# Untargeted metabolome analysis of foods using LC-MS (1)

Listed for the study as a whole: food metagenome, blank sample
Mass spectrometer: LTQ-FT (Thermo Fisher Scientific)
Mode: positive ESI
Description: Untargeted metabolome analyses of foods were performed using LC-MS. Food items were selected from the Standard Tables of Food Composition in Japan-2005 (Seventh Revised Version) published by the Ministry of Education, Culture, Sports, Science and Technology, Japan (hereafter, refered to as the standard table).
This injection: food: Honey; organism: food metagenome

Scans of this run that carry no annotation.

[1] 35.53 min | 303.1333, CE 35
DOMINANT, above 60% of base peak	285.129

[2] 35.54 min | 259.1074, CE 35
DOMINANT, above 60% of base peak	215.098

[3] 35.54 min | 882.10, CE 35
DOMINANT, above 60% of base peak	866.351,868.977
MAJOR, 25-60%	859.819,861.543,864.290,864.929,867.514
MINOR, 5-25%	843.542,848.589,850.644,851.720,854.140,854.921,856.147,857.987,859.151,862.420,863.522
TRACE, below 5%	831.049

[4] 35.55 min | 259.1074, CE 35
DOMINANT, above 60% of base peak	215.119

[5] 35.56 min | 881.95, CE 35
DOMINANT, above 60% of base peak	864.011,866.522,869.041
MAJOR, 25-60%	859.455,862.142
MINOR, 5-25%	839.557,843.023,843.943,846.262,848.645,850.893,853.591,854.419,856.188,857.058,860.705,861.361,864.846,867.407
TRACE, below 5%	838.493,844.656,846.962,852.506

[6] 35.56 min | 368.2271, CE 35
DOMINANT, above 60% of base peak	350.220
MAJOR, 25-60%	278.237,332.220,332.974,351.099,358.962
MINOR, 5-25%	153.046,170.120,170.884,216.067,242.278,308.197,315.126,320.233
TRACE, below 5%	133.971,180.057,201.160,203.134,204.982,245.054,248.134,278.983,280.997,300.908,327.214,336.085,338.100,340.285

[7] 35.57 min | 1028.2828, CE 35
DOMINANT, above 60% of base peak	1010.775,1013.807
MAJOR, 25-60%	1001.216,1002.773,1005.747,1007.724,1008.673
MINOR, 5-25%	983.657,984.573,986.767,989.851,992.511,995.583,996.818,998.648,999.531,1002.002,1004.581,1011.708,1016.579
TRACE, below 5%	977.853,978.702,980.814,990.513,1015.027

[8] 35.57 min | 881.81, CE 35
DOMINANT, above 60% of base peak	863.780,864.522,866.361,868.990
MAJOR, 25-60%	848.254,850.765,856.992,859.418,862.125
MINOR, 5-25%	844.960,852.938,853.669,855.509,857.975,861.157,865.133,867.270

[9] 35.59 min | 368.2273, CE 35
DOMINANT, above 60% of base peak	333.121,350.384
MAJOR, 25-60%	332.277
MINOR, 5-25%	153.127,170.966,216.229,238.980,277.887,295.062,314.995,323.048,327.358,349.039,351.227
TRACE, below 5%	150.836,243.000,282.112,283.356,288.985,318.177,319.089,325.930,331.107

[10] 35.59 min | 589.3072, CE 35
DOMINANT, above 60% of base peak	553.376,571.352
MINOR, 5-25%	427.276
TRACE, below 5%	410.215,437.922,474.114,505.292,540.908,546.754

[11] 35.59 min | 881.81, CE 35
DOMINANT, above 60% of base peak	863.841,864.697,866.481
MAJOR, 25-60%	859.345,861.174,867.300,869.045
MINOR, 5-25%	701.170,845.799,849.917,850.977,854.581,857.820,862.070

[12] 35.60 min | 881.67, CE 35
DOMINANT, above 60% of base peak	863.826,866.345,869.090
MAJOR, 25-60%	859.697,861.389,862.246
MINOR, 5-25%	843.369,844.189,845.449,848.367,850.029,850.934,853.276,854.469,855.238,856.826,857.761,858.744,864.750,867.217
TRACE, below 5%	838.811,841.096

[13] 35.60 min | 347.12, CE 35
DOMINANT, above 60% of base peak	329.181

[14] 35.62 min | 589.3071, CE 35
DOMINANT, above 60% of base peak	553.305,571.357
MINOR, 5-25%	427.295
TRACE, below 5%	438.088,456.206,474.318,505.337,535.259,570.632

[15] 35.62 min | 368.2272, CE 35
DOMINANT, above 60% of base peak	320.203,350.233
MAJOR, 25-60%	347.125,351.148,358.932
MINOR, 5-25%	153.190,162.003,180.211,188.024,203.050,205.046,216.022,219.183,228.073,232.104,232.861,249.979,277.844,278.959,283.205,286.906,296.820,310.005,322.124,327.246,331.893,333.094,355.935

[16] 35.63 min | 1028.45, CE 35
DOMINANT, above 60% of base peak	1007.427,1013.609
MAJOR, 25-60%	986.514,989.351,993.575,995.469,999.417,1004.665,1008.349,1010.603,1011.599
MINOR, 5-25%	959.588,962.083,972.637,980.518,983.655,984.891,990.669,991.660,994.829,1001.427,1005.757,1009.208,1014.893

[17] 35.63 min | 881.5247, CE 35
DOMINANT, above 60% of base peak	863.867,864.679,866.517,869.205
MAJOR, 25-60%	859.611,861.698
MINOR, 5-25%	827.916,838.503,848.392,849.759,851.111,855.879,857.117,858.782,862.510,867.505
TRACE, below 5%	843.037,852.075

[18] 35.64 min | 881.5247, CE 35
DOMINANT, above 60% of base peak	863.880,866.495,869.010
MAJOR, 25-60%	861.243
MINOR, 5-25%	843.346,848.456,851.343,853.519,854.812,855.672,856.487,857.324,859.129,859.835,862.235,864.836,867.702,869.675
TRACE, below 5%	844.604,845.721,847.782,850.615,852.633

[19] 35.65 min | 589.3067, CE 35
DOMINANT, above 60% of base peak	553.337,571.279
MINOR, 5-25%	427.287,505.374,535.183
TRACE, below 5%	438.362,456.141,580.074

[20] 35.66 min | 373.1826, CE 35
DOMINANT, above 60% of base peak	283.151,355.252
MAJOR, 25-60%	211.199,313.207
MINOR, 5-25%	195.191,201.077,253.035,284.291,295.234,337.416,363.749
TRACE, below 5%	185.144,325.150,327.261

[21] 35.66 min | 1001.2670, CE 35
DOMINANT, above 60% of base peak	978.546,983.641,986.456
MAJOR, 25-60%	974.634,980.542,984.679,989.589
MINOR, 5-25%	962.295,965.192,965.895,968.666,971.829,975.588,981.800,987.668
TRACE, below 5%	946.076,958.599,960.462,962.903,966.728,969.786,976.758

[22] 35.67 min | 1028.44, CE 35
DOMINANT, above 60% of base peak	1010.363,1013.313
MAJOR, 25-60%	1007.464
MINOR, 5-25%	983.879,984.482,986.409,989.533,992.423,995.416,997.867,998.526,999.536,1001.939,1002.713,1004.615,1011.368,1014.296
TRACE, below 5%	969.243,1008.532

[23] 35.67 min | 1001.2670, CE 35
DOMINANT, above 60% of base peak	984.104
MAJOR, 25-60%	975.276,981.306,986.732
MINOR, 5-25%	947.059,960.794,972.064,972.988,973.754,976.325,977.955,978.828,980.353,983.275

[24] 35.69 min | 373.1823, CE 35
DOMINANT, above 60% of base peak	283.210,313.298,355.286
MAJOR, 25-60%	201.065
MINOR, 5-25%	195.144,211.179,253.184,354.339,364.053
TRACE, below 5%	203.105,314.349,343.279

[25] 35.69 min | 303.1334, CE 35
DOMINANT, above 60% of base peak	286.180
MINOR, 5-25%	285.238

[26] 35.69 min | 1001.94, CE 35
DOMINANT, above 60% of base peak	978.878,983.664,986.575,989.565
MAJOR, 25-60%	971.525,974.812,980.770,981.648,984.629
MINOR, 5-25%	948.152,960.550,965.729,967.039,969.074,976.009,976.886,987.238,987.843
TRACE, below 5%	963.032,970.204,973.795

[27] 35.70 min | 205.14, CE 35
DOMINANT, above 60% of base peak	186.986
MAJOR, 25-60%	169.035
MINOR, 5-25%	114.884,126.959,144.985,156.941,188.014
TRACE, below 5%	96.957,113.975,151.023,177.047

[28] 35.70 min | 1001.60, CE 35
DOMINANT, above 60% of base peak	986.483
MAJOR, 25-60%	978.592,983.580,989.523
MINOR, 5-25%	951.417,960.822,965.659,968.736,969.683,970.885,971.670,972.604,973.542,974.684,980.012,981.153,982.038,984.763,987.181
TRACE, below 5%	952.030,959.624,963.923,964.921,966.723,977.137,987.929,990.271

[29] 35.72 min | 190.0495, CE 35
DOMINANT, above 60% of base peak	171.871
MINOR, 5-25%	143.940

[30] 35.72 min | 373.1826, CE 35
DOMINANT, above 60% of base peak	283.148,313.287,355.217
MAJOR, 25-60%	201.097
MINOR, 5-25%	195.078,203.021,211.180,253.172,337.150,356.213
TRACE, below 5%	314.157,329.284

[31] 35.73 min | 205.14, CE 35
DOMINANT, above 60% of base peak	187.061
MINOR, 5-25%	169.148,188.044
TRACE, below 5%	96.974,108.905,113.969,115.016,126.897,138.927,144.934,151.161,157.034

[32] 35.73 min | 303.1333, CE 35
DOMINANT, above 60% of base peak	286.179
MAJOR, 25-60%	285.341

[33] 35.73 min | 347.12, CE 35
DOMINANT, above 60% of base peak	329.170

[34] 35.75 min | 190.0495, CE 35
DOMINANT, above 60% of base peak	171.908
TRACE, below 5%	143.972

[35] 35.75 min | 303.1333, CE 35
DOMINANT, above 60% of base peak	286.142
MINOR, 5-25%	285.162

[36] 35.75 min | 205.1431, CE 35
DOMINANT, above 60% of base peak	187.005
MAJOR, 25-60%	169.017
MINOR, 5-25%	114.961,144.931,157.024,188.050
TRACE, below 5%	113.920,139.056,151.054

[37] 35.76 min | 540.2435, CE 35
DOMINANT, above 60% of base peak	522.344
MAJOR, 25-60%	513.363
MINOR, 5-25%	180.076,211.202,288.163,335.248,360.281,371.222,403.471,441.733,470.487,486.431,498.282,504.199,521.321,523.328,528.498
TRACE, below 5%	322.275,369.431,377.436,420.311,451.240,456.213,479.422,482.001,512.273

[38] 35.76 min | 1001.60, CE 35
DOMINANT, above 60% of base peak	983.642,986.654
MAJOR, 25-60%	978.587,981.700,984.688
MINOR, 5-25%	960.501,965.572,966.181,968.133,968.780,969.687,971.741,973.868,974.820,975.687,977.609,980.637,987.684,989.491
TRACE, below 5%	959.600,976.539

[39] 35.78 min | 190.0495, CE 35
DOMINANT, above 60% of base peak	171.885
TRACE, below 5%	144.075

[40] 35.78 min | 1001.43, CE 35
DOMINANT, above 60% of base peak	983.530,986.500,989.588
MAJOR, 25-60%	960.650,962.574,967.830,968.482,971.862,978.539,980.342,984.532,987.476
MINOR, 5-25%	673.961,949.835,965.651,972.539,973.675,976.428,981.485

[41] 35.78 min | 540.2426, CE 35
DOMINANT, above 60% of base peak	522.520,531.279
MAJOR, 25-60%	360.199,496.185,498.365,521.734,526.193,532.570
MINOR, 5-25%	169.132,238.131,317.081,336.081,340.236,365.387,369.053,377.016,378.332,398.455,425.345,427.267,438.518,456.391,486.279,494.982,497.363,504.610,512.523,523.480

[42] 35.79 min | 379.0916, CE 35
DOMINANT, above 60% of base peak	190.014,252.183
MAJOR, 25-60%	253.290
MINOR, 5-25%	280.098,289.128,360.098,361.255
TRACE, below 5%	167.105,171.912,216.783,278.106,317.122,332.207,333.066,343.173,370.051

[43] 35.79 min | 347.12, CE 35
DOMINANT, above 60% of base peak	329.136

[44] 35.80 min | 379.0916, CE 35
DOMINANT, above 60% of base peak	252.079
MAJOR, 25-60%	189.985,253.180
MINOR, 5-25%	288.964,343.236,360.241,361.206
TRACE, below 5%	332.043,333.231

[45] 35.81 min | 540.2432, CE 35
DOMINANT, above 60% of base peak	522.206
MAJOR, 25-60%	498.155
MINOR, 5-25%	269.026,357.098,359.339,360.146,377.130,378.199,382.345,408.443,429.200,469.354,476.304,479.729,487.962,489.412,504.299,513.480,519.804,520.967,523.187,530.799
TRACE, below 5%	363.426,404.448,458.398,477.128,495.192,497.044

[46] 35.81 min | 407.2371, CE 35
DOMINANT, above 60% of base peak	389.143
MAJOR, 25-60%	323.225,371.244

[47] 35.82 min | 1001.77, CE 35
DOMINANT, above 60% of base peak	971.758,975.396,984.088,984.909,986.611,987.800
MAJOR, 25-60%	965.388,972.383,976.047,980.749
MINOR, 5-25%	977.973,982.398,989.787

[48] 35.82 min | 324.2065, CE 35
DOMINANT, above 60% of base peak	268.136
TRACE, below 5%	212.062,306.143

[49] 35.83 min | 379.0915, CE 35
DOMINANT, above 60% of base peak	189.976,252.136
MINOR, 5-25%	253.124,360.347,361.179
TRACE, below 5%	171.892,246.916,333.239,343.141

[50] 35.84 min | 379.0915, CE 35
DOMINANT, above 60% of base peak	189.950,190.990
MINOR, 5-25%	144.070,252.085,253.159,302.186,361.241,362.259
TRACE, below 5%	171.994,214.195,233.955,290.285,325.190,326.989,336.314,343.154,343.792,365.247,371.274

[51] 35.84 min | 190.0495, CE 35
DOMINANT, above 60% of base peak	172.886
TRACE, below 5%	145.087
